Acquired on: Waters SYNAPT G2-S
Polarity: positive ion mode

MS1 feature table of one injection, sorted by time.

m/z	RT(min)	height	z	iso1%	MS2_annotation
844.522	15.41	1.1e5	1	48
849.503	15.41	4.4e4	-	-
831.493	15.41	3.2e4	1	59
802.531	15.47	1.7e5	1	46
818.506	15.47	1.4e5	1	45
730.534	15.47	6.0e4	1	46
770.505	15.47	4.3e4	1	45
661.268	15.47	2.2e4	-	-
752.515	15.47	1.8e4	1	46
681.238	15.47	1.7e4	-	-
371.161	15.47	1.4e4	-	-
363.287	15.47	1.3e4	1	23
769.482	15.47	1.1e4	-	-
667.279	15.47	1.1e4	-	-
758.566	15.53	1.6e6	1	42	C42H81NO8P+
780.549	15.53	1.1e6	1	44	C42H80NNaO8P+
796.521	15.53	4.8e5	1	42
756.550	15.53	2.4e5	1	43
643.282	15.53	1.6e5	1	30
785.583	15.53	1.3e5	1	62
822.534	15.53	1.0e5	1	43
595.283	15.53	1.0e5	1	25
621.299	15.53	9.8e4	1	27
313.273	15.53	9.5e4	1	20
623.313	15.53	9.3e4	1	26
848.535	15.53	7.1e4	1	38
794.506	15.53	6.0e4	1	46
645.295	15.53	5.9e4	1	28
659.253	15.53	4.0e4	1	28
537.280	15.53	3.5e4	1	28
665.264	15.53	3.2e4	1	33
617.264	15.53	2.8e4	-	-
555.290	15.53	2.6e4	1	27
611.256	15.53	2.1e4	-	-
721.474	15.53	2.0e4	1	45
639.287	15.53	1.9e4	-	-
737.448	15.53	1.9e4	1	33
768.490	15.53	1.5e4	-	-
703.570	15.53	1.5e4	-	-
603.290	15.61	1.4e5	1	30
341.304	15.61	1.1e5	1	20
778.532	15.61	7.7e4	1	44
339.288	15.61	6.6e4	1	22
565.310	15.61	5.2e4	1	30
361.272	15.61	5.0e4	1	24
583.321	15.61	4.9e4	1	28
563.295	15.61	2.9e4	1	29
581.306	15.61	2.7e4	1	31
269.225	15.61	1.7e4	1	21
585.279	15.61	1.6e4	1	33
548.293	15.61	1.6e4	-	-
498.280	15.61	1.2e4	1	22
808.510	15.61	1.2e4	1	32
480.270	15.61	1.0e4	-	-
449.264	15.61	1.0e4	-	-
526.311	15.67	1.7e4	-	-
570.279	15.67	1.3e4	-	-
763.697	15.90	1.0e4	-	-
808.793	15.97	1.6e4	-	-
814.336	15.97	1.5e4	-	-
814.544	15.97	1.4e4	-	-
808.943	15.97	1.1e4	-	-
808.847	16.03	1.7e4	-	-
808.894	16.03	1.7e4	-	-
113.964	16.03	1.6e4	-	-
808.741	16.03	1.2e4	-	-
808.693	16.03	1.2e4	-	-
814.532	16.03	1.1e4	-	-
